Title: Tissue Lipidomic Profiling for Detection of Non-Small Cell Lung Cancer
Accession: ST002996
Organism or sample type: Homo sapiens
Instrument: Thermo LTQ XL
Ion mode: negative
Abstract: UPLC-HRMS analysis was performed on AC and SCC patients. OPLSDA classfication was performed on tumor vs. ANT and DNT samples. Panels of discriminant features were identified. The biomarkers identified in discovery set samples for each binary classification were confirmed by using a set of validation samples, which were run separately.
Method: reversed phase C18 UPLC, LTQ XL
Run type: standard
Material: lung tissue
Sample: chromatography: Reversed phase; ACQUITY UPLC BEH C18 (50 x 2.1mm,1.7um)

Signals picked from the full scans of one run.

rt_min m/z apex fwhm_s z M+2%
13.79 117.019 6.4e4 24 - -
13.79 649.553 6.3e4 36 - -
13.79 278.093 6.3e4 82 - -
13.82 191.945 6.7e4 78 - -
13.84 134.035 3.1e5 43 - -
13.84 481.123 6.7e4 20 - -
13.86 789.548 8.9e4 43 - -
13.86 664.572 6.0e4 27 - -
13.86 724.910 5.4e4 16 - -
13.90 808.630 8.9e4 37 - -
13.92 251.035 2.5e5 222 - -
13.92 355.086 5.7e4 24 - -
13.94 822.645 9.5e4 15 - -
13.94 352.953 7.4e4 7 - -
13.94 754.657 6.1e4 11 - -
13.96 279.988 6.7e4 29 - -
13.96 745.632 5.5e4 24 - -
14.00 112.984 1.4e7 12 - -
14.00 119.024 3.6e5 100 - -
14.00 139.006 1.4e5 15 - -
14.00 701.513 8.3e4 57 - -
14.00 152.063 5.4e4 12 - -
14.02 796.629 1.2e5 12 1 -
14.06 827.589 6.7e4 48 - -
14.06 109.998 5.9e4 60 - -
14.08 164.926 6.1e4 65 - -
14.10 181.062 9.4e4 36 - -
14.10 872.639 6.5e4 16 - -
14.12 780.634 5.9e4 23 - -
14.14 126.904 3.4e6 27 - -
14.14 107.024 4.5e5 51 - -
14.16 144.065 5.5e4 47 - -
14.17 112.984 1.4e7 7 - -
14.17 384.935 8.5e4 37 - -
14.17 367.264 5.6e4 22 - -
14.19 248.960 1.9e6 161 1 -
14.19 152.977 1.2e5 89 - -
14.19 781.563 7.2e4 9 - -
14.21 158.977 1.1e5 201 - -
14.23 112.984 1.4e7 9 - -
14.23 154.973 2.1e5 131 - -
14.23 139.006 1.4e5 7 - -
14.23 181.062 1.1e5 13 - -
14.27 140.070 3.1e5 28 - -
14.27 157.011 7.7e4 41 - -
14.31 173.008 1.2e5 129 - -
14.31 242.943 1.1e5 110 - -
14.31 532.925 1.0e5 36 - -
14.35 181.062 1.0e5 16 - -
14.35 112.998 5.7e4 14 - -
14.37 228.160 5.7e4 27 - -
14.41 112.984 1.4e7 5 - -
14.43 825.663 8.1e4 12 - -
14.45 756.672 5.9e4 12 - -
14.45 226.036 5.8e4 51 - -
14.45 280.983 5.7e4 57 - -
14.47 366.940 5.6e4 95 - -
14.47 130.050 5.4e4 53 - -
14.48 824.660 9.6e4 14 - -
14.48 177.018 5.6e4 12 - -
14.50 163.025 2.0e5 70 - -
14.52 189.007 2.4e5 147 - -
14.54 112.984 1.4e7 8 - -
14.56 131.035 1.5e5 19 - -
14.56 293.050 5.4e4 36 - -
14.60 174.828 7.4e4 55 - -
14.60 201.041 6.6e4 28 - -
14.60 808.665 6.5e4 33 - -
14.62 112.984 1.4e7 14 - -
14.62 107.024 4.3e5 141 - -
14.62 208.062 6.2e4 111 - -
14.62 806.649 5.8e4 14 - -
14.64 117.019 7.4e4 22 - -
14.64 151.050 6.2e4 33 - -
14.68 471.983 6.3e4 30 - -
14.68 134.046 6.1e4 8 - -
14.68 275.040 6.0e4 16 - -
14.68 164.034 5.9e4 40 - -
14.70 355.086 5.7e4 20 - -
14.78 131.035 1.5e5 20 - -
14.82 221.082 5.8e4 47 - -
14.85 112.984 1.4e7 8 - -
14.85 852.691 6.4e4 19 - -
14.88 181.062 1.2e5 27 - -
14.88 458.110 7.9e4 58 - -
14.88 191.057 5.9e4 40 - -
14.91 279.989 5.9e4 35 - -
14.93 143.035 8.4e4 5 - -
14.93 160.892 5.9e4 88 - -
14.97 149.023 6.1e4 66 - -
14.97 236.057 5.5e4 40 - -
15.01 836.696 7.4e4 16 - -
15.01 255.072 5.6e4 90 - -
15.05 112.984 1.4e7 9 - -
15.05 145.051 1.6e5 28 - -
15.05 237.078 6.4e4 19 - -
15.05 132.867 5.6e4 56 - -
15.07 355.086 6.4e4 41 - -
15.07 117.019 5.6e4 19 - -
15.07 170.046 5.5e4 53 - -
15.09 190.061 5.6e4 80 - -
15.09 123.055 5.6e4 93 - -
15.13 139.006 1.8e5 9 - -
15.13 181.062 1.2e5 9 - -
15.13 143.035 1.1e5 77 - -
15.13 144.065 6.4e4 11 - -
15.13 204.956 5.5e4 8 - -
15.15 118.028 6.9e4 18 - -
15.17 446.077 7.0e4 26 - -
15.17 226.036 5.8e4 79 - -
15.19 539.063 6.8e4 45 - -
15.19 181.082 6.1e4 47 - -
15.19 163.014 6.1e4 112 - -
15.21 112.984 1.4e7 8 - -
15.21 126.904 4.6e6 63 - -
15.21 131.035 1.7e5 27 - -
15.21 134.046 6.7e4 22 - -
15.21 275.040 6.0e4 75 - -
15.21 191.945 5.9e4 18 - -
15.25 145.051 1.3e5 7 - -
15.25 153.029 5.8e4 51 - -
15.27 112.984 1.4e7 22 - -
15.27 140.070 3.2e5 28 - -
15.27 225.077 5.5e4 33 - -
15.29 341.087 5.8e4 26 - -
15.31 201.041 6.2e4 33 - -
15.33 145.051 1.2e5 12 - -
15.37 191.045 6.7e4 34 - -
15.37 202.061 5.6e4 30 - -
15.39 134.035 2.5e5 39 - -
15.39 156.980 5.7e4 21 - -
15.41 139.006 1.6e5 20 - -
15.41 142.050 7.0e4 34 - -
15.42 122.035 2.0e5 61 - -
15.42 700.908 5.7e4 26 - -
15.44 119.034 6.9e4 69 - -
15.44 295.047 6.2e4 25 - -
15.50 131.035 1.2e5 6 - -
15.50 112.003 6.1e4 20 - -
15.52 145.051 1.5e5 7 - -
15.52 151.050 6.9e4 27 - -
15.52 264.934 5.5e4 49 - -
15.54 196.051 5.6e4 52 - -
15.54 191.019 5.6e4 48 - -
15.56 112.988 1.1e5 25 - -
15.56 101.023 1.0e5 103 - -
15.58 131.035 1.2e5 5 - -
15.60 483.097 7.6e4 43 - -
15.60 376.086 5.9e4 60 - -
15.64 131.035 1.3e5 14 - -
15.64 532.177 6.0e4 94 - -
15.66 455.135 7.2e4 12 - -
15.66 237.041 5.6e4 11 - -
15.68 140.070 2.9e5 22 - -
15.68 163.025 1.4e5 15 - -
15.70 112.984 1.4e7 7 - -
15.72 507.112 8.1e4 16 - -
15.76 112.984 1.5e7 8 - -
15.78 173.035 6.1e4 14 - -
15.80 101.979 5.5e4 49 - -
15.82 212.057 5.6e4 8 - -
15.83 429.125 5.5e4 151 - -
15.85 134.035 2.4e5 29 - -
15.87 119.024 3.2e5 22 1 -
15.87 181.062 1.4e5 50 - -
15.87 145.051 1.3e5 18 - -
15.87 115.039 5.7e4 14 - -
15.87 278.093 5.6e4 47 - -
15.89 131.035 1.0e5 5 - -
15.91 112.984 1.4e7 11 - -
15.95 163.025 1.5e5 12 - -
15.95 215.057 5.9e4 28 - -
15.97 112.988 9.9e4 31 - -
15.97 666.060 6.4e4 74 - -
15.97 209.082 5.6e4 11 - -
15.97 344.117 5.5e4 96 - -
15.97 529.034 5.4e4 16 - -
15.99 145.050 1.2e5 47 - -
15.99 130.050 7.1e4 15 - -
15.99 185.035 5.7e4 22 - -
15.99 423.033 5.4e4 31 - -
16.01 140.070 3.0e5 20 - -
16.01 184.889 5.8e4 33 - -
16.01 110.023 5.5e4 34 - -
16.03 139.006 2.1e5 36 - -
16.03 131.035 9.6e4 12 - -
16.07 113.987 3.9e5 233 - -
16.07 455.135 6.6e4 9 - -
16.07 188.887 5.6e4 50 - -
16.09 294.179 7.1e4 36 - -
16.09 161.893 5.9e4 25 - -
16.11 295.047 5.9e4 19 - -
16.13 140.070 3.0e5 12 - -
16.13 367.264 9.2e4 22 - -
16.13 174.030 7.2e4 63 - -
16.13 390.122 7.2e4 83 - -
16.13 151.050 6.4e4 27 - -
16.13 297.243 5.7e4 37 - -
16.19 128.009 7.9e5 191 - -
16.19 174.828 1.1e5 6 - -
16.19 201.077 6.4e4 29 - -
16.20 387.089 6.6e4 12 - -
16.24 131.035 1.1e5 19 - -
16.24 213.077 5.8e4 45 - -
16.26 181.062 1.4e5 17 - -
16.26 115.039 5.9e4 35 - -
16.28 279.989 6.2e4 68 - -
16.28 125.023 5.7e4 36 - -
16.30 140.070 3.1e5 20 - -
16.30 249.115 7.0e4 45 - -
16.30 264.934 6.0e4 14 - -
16.32 311.169 6.9e4 30 - -
16.34 181.062 1.4e5 7 - -
16.34 187.888 6.4e4 26 - -
16.34 369.121 6.0e4 235 - -
16.36 112.988 1.0e5 47 - -
16.36 159.978 7.3e4 16 - -
16.40 139.006 2.2e5 24 - -
16.40 143.035 6.9e4 16 - -
16.40 432.144 5.4e4 5 - -
16.44 131.035 9.3e4 9 - -
16.46 163.025 1.6e5 37 - -
16.49 787.190 5.7e4 23 - -
16.51 145.051 1.0e5 21 - -
16.51 102.955 9.4e4 23 - -
16.53 181.062 1.4e5 8 - -
16.55 128.009 6.8e5 16 - -
16.55 115.919 4.4e5 153 - -
16.55 181.086 5.4e4 10 - -
16.55 126.018 5.4e4 62 - -
16.57 134.035 2.3e5 36 - -
16.57 101.023 1.2e5 72 - -
16.57 143.035 9.0e4 8 - -
16.57 295.082 6.4e4 62 - -
16.59 779.158 5.4e4 19 - -
16.63 174.828 8.7e4 6 - -
16.63 310.131 8.3e4 17 - -
16.63 187.025 6.3e4 50 - -
16.63 309.174 5.6e4 26 - -
16.63 505.029 5.4e4 19 - -
16.65 112.984 1.5e7 17 - -
16.65 159.019 5.4e4 14 - -
16.67 139.006 2.0e5 14 - -
16.67 161.893 6.3e4 53 - -
16.67 201.112 6.2e4 13 - -
16.67 239.057 5.6e4 13 - -
16.69 140.070 2.5e5 13 - -
16.71 112.984 1.4e7 7 - -
16.71 255.072 6.5e4 65 - -
16.73 143.035 1.1e5 7 - -
16.73 455.135 8.8e4 13 - -
16.73 313.238 5.6e4 55 - -
16.73 136.998 5.6e4 19 - -
16.75 163.025 1.2e5 6 - -
16.75 387.088 7.2e4 15 - -
16.79 128.009 6.6e5 10 - -
16.79 181.062 1.7e5 16 - -
16.79 341.087 8.7e4 80 - -
16.79 279.988 6.3e4 26 - -
16.84 164.034 5.9e4 29 - -
16.86 514.064 6.1e4 57 - -
16.86 423.033 6.0e4 34 - -
16.88 119.034 8.2e4 85 - -
16.90 147.030 8.2e4 14 - -
16.90 188.887 5.8e4 7 - -
16.90 200.046 5.7e4 43 - -
16.92 143.035 8.4e4 6 - -
16.92 421.036 5.8e4 24 - -
16.96 112.984 1.5e7 14 - -
16.96 115.919 4.8e5 20 - -
16.96 787.190 5.6e4 10 - -
16.98 181.062 1.6e5 6 - -
16.98 101.023 1.2e5 36 - -
16.98 355.086 7.6e4 70 - -
16.98 177.040 5.8e4 77 - -
16.98 175.050 5.6e4 21 - -
17.02 145.051 9.2e4 20 - -
17.02 131.035 8.6e4 16 - -
17.04 128.009 7.1e5 19 - -
17.04 172.940 6.2e4 39 - -
17.04 435.076 5.7e4 45 - -
17.06 115.919 4.0e5 6 - -
17.06 140.070 3.6e5 14 - -
17.06 455.135 8.5e4 65 - -
17.08 112.984 1.4e7 5 - -
17.08 143.035 6.0e4 10 - -
17.08 432.144 5.8e4 43 - -
17.08 130.050 5.4e4 22 - -
17.09 174.828 9.3e4 38 - -
17.11 132.922 6.6e4 12 - -
17.11 317.050 6.4e4 9 - -
17.11 156.980 5.9e4 21 - -
17.13 177.030 6.3e4 26 - -
17.13 236.105 6.3e4 29 - -
17.15 411.126 7.2e4 113 - -
17.19 377.061 5.7e4 9 - -
17.21 399.068 5.6e4 17 - -
17.25 139.006 2.4e5 23 - -
17.27 128.009 7.4e5 24 - -
17.29 341.087 7.4e4 26 - -
17.31 495.000 5.5e4 16 - -
17.33 507.112 7.4e4 12 - -
17.33 142.050 6.0e4 34 - -
17.33 294.179 5.6e4 23 - -
17.35 377.111 6.5e4 15 - -
17.37 515.989 5.4e4 46 - -
17.38 341.126 1.3e5 10 - -
17.38 387.141 6.0e4 15 - -
17.40 131.035 9.3e4 14 - -
17.40 635.293 6.1e4 48 - -
17.42 115.919 5.1e5 23 - -
17.42 175.061 5.6e4 122 - -
17.42 121.943 5.5e4 19 - -
17.44 100.932 1.5e5 106 - -
17.44 387.089 8.8e4 46 - -
17.44 233.154 6.4e4 31 - -
17.46 377.061 7.3e4 10 - -
17.46 537.107 6.7e4 7 - -
17.48 112.989 1.1e5 9 - -
17.50 139.006 2.4e5 17 - -
17.52 181.062 1.7e5 39 - -
17.52 280.983 5.6e4 30 - -
17.52 200.046 5.5e4 16 - -
17.54 101.023 1.1e5 13 - -
17.56 174.828 8.7e4 21 - -
17.56 571.019 6.8e4 21 - -
17.56 532.925 6.4e4 15 - -
17.56 159.055 5.5e4 15 - -
17.58 545.071 6.7e4 57 - -
17.64 451.018 6.2e4 23 - -
17.66 139.006 2.5e5 13 - -
17.67 113.023 1.0e5 176 - -
17.67 472.093 7.0e4 28 - -
17.69 233.154 5.8e4 12 - -
17.69 493.058 5.7e4 19 - -
17.71 140.070 3.5e5 9 - -
17.73 128.009 7.1e5 10 - -
17.73 185.968 6.6e4 24 - -
17.77 122.035 1.3e5 15 - -
17.79 294.179 6.8e4 10 - -
17.79 467.054 6.7e4 39 - -
17.79 515.989 6.1e4 9 - -
17.83 174.828 1.3e5 16 - -
17.85 112.984 1.5e7 13 - -
17.85 295.047 6.4e4 12 - -
17.85 181.005 5.9e4 37 - -
